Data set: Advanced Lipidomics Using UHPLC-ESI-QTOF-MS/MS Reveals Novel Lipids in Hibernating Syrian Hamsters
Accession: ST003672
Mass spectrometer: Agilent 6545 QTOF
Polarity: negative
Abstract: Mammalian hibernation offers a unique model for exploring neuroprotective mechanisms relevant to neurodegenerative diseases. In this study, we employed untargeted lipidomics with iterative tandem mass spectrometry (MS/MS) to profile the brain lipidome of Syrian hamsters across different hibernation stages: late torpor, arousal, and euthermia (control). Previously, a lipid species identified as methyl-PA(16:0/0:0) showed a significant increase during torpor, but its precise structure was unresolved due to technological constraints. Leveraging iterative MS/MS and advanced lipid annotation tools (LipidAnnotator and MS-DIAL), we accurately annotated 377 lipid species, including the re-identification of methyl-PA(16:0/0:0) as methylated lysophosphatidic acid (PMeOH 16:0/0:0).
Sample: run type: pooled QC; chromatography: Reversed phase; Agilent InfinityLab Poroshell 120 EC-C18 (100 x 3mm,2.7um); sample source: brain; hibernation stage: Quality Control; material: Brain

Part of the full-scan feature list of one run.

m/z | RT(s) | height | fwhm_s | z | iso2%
271.228 | 90 | 1.1e3 | 3 | - | -
353.200 | 91 | 1.2e3 | 3 | - | -
343.227 | 92 | 5.3e3 | 4 | 1 | -
455.290 | 92 | 8.5e2 | 3 | - | -
666.059 | 93 | 8.5e2 | 4 | - | -
169.972 | 96 | 8.1e2 | 13 | - | -
590.250 | 99 | 2.1e3 | 4 | 1 | -
362.290 | 99 | 1.1e3 | 3 | - | -
619.288 | 100 | 3.9e3 | 3 | 1 | 10
433.316 | 100 | 2.3e3 | 8 | 1 | -
225.185 | 102 | 4.0e3 | 5 | 1 | -
544.267 | 102 | 1.0e3 | 4 | 1 | -
555.272 | 103 | 2.6e3 | 3 | 1 | -
200.954 | 103 | 9.2e2 | 62 | - | -
431.301 | 104 | 4.5e3 | 4 | 1 | -
441.202 | 104 | 1.8e3 | 3 | 1 | -
347.258 | 104 | 1.0e3 | 5 | - | -
384.253 | 104 | 9.7e2 | 3 | - | -
293.178 | 104 | 2.1e3 | 3 | 1 | -
410.237 | 104 | 1.2e3 | 3 | - | -
169.972 | 104 | 7.8e2 | 35 | - | -
227.101 | 104 | 7.5e2 | 13 | - | -
102.974 | 105 | 8.2e2 | 6 | - | -
566.289 | 105 | 9.0e2 | 3 | - | -
531.272 | 106 | 1.2e3 | 3 | 1 | -
213.186 | 107 | 3.2e3 | 4 | 1 | -
360.254 | 108 | 1.9e3 | 4 | 1 | -
123.969 | 112 | 2.4e3 | 75 | - | -
271.228 | 112 | 1.5e3 | 5 | - | -
295.227 | 113 | 1.3e3 | 6 | - | -
495.251 | 114 | 8.2e2 | 3 | - | -
282.957 | 114 | 2.0e3 | 79 | - | -
328.983 | 115 | 7.5e2 | 24 | - | -
364.960 | 117 | 1.3e3 | 56 | - | -
626.346 | 117 | 9.6e2 | 3 | - | -
389.290 | 117 | 1.2e3 | 16 | - | -
471.251 | 117 | 7.9e2 | 3 | - | -
552.330 | 118 | 2.3e3 | 5 | 1 | -
388.285 | 118 | 1.7e3 | 4 | - | -
446.963 | 118 | 1.4e3 | 38 | - | -
143.991 | 118 | 1.1e3 | 42 | - | -
188.959 | 118 | 8.1e2 | 16 | - | -
342.264 | 120 | 4.4e3 | 4 | 1 | -
251.201 | 120 | 3.3e3 | 4 | - | -
431.301 | 120 | 4.0e3 | 3 | 1 | -
602.346 | 121 | 1.2e3 | 3 | 1 | -
571.288 | 122 | 2.6e3 | 4 | 1 | -
101.967 | 122 | 2.3e3 | 124 | - | -
239.201 | 122 | 2.2e3 | 4 | 1 | -
433.316 | 122 | 1.3e3 | 4 | - | -
337.204 | 122 | 7.8e2 | 3 | - | -
450.262 | 123 | 2.3e3 | 4 | 1 | -
606.281 | 123 | 1.7e3 | 4 | 1 | -
688.283 | 123 | 1.3e3 | 3 | 1 | -
496.267 | 124 | 1.0e3 | 4 | - | -
522.283 | 124 | 9.4e2 | 4 | 1 | -
297.243 | 125 | 3.1e3 | 10 | 1 | -
708.348 | 125 | 1.0e3 | 4 | 1 | -
102.974 | 126 | 8.2e2 | 5 | - | -
582.281 | 127 | 1.8e3 | 4 | 1 | -
664.285 | 127 | 8.3e2 | 4 | - | -
312.254 | 128 | 9.1e2 | 4 | - | -
116.972 | 128 | 8.4e2 | 5 | - | -
217.002 | 128 | 2.5e3 | 232 | - | -
102.965 | 129 | 1.8e3 | 62 | - | -
225.160 | 130 | 5.7e3 | 190 | - | -
684.349 | 130 | 1.5e3 | 4 | 1 | -
347.258 | 130 | 1.1e3 | 4 | - | -
368.280 | 130 | 3.1e3 | 4 | 1 | -
622.254 | 130 | 1.6e3 | 4 | 1 | -
644.235 | 130 | 1.5e3 | 4 | 1 | -
852.289 | 130 | 1.0e3 | 4 | 1 | -
628.262 | 130 | 8.9e2 | 4 | - | -
1071.544 | 130 | 8.4e2 | 3 | - | -
792.268 | 130 | 7.6e2 | 4 | 1 | -
688.283 | 131 | 5.5e3 | 4 | 1 | -
770.286 | 131 | 2.0e3 | 4 | 1 | -
710.265 | 131 | 1.7e3 | 3 | 1 | -
632.274 | 131 | 1.6e3 | 4 | 1 | -
546.260 | 131 | 1.2e3 | 4 | - | -
1049.561 | 131 | 1.1e3 | 3 | 1 | -
748.220 | 131 | 1.0e3 | 4 | 1 | -
483.272 | 131 | 8.8e2 | 4 | - | -
726.239 | 131 | 1.0e3 | 4 | 1 | -
714.277 | 131 | 9.9e2 | 4 | - | -
167.975 | 132 | 2.0e3 | 105 | - | -
597.304 | 132 | 1.5e3 | 4 | - | -
124.966 | 133 | 1.7e3 | 85 | - | -
578.346 | 133 | 2.0e3 | 4 | 1 | -
388.252 | 134 | 1.2e3 | 4 | - | -
544.265 | 134 | 1.2e3 | 5 | - | -
608.275 | 135 | 1.4e3 | 4 | - | -
604.263 | 135 | 7.8e2 | 4 | - | -
664.283 | 135 | 4.9e3 | 4 | 1 | 11
620.236 | 135 | 1.3e3 | 3 | 1 | -
828.290 | 135 | 1.0e3 | 4 | 1 | -
690.278 | 135 | 9.6e2 | 4 | - | -
1023.545 | 135 | 8.3e2 | 3 | - | -
724.221 | 135 | 7.8e2 | 4 | - | -
1001.563 | 135 | 7.6e2 | 3 | - | -
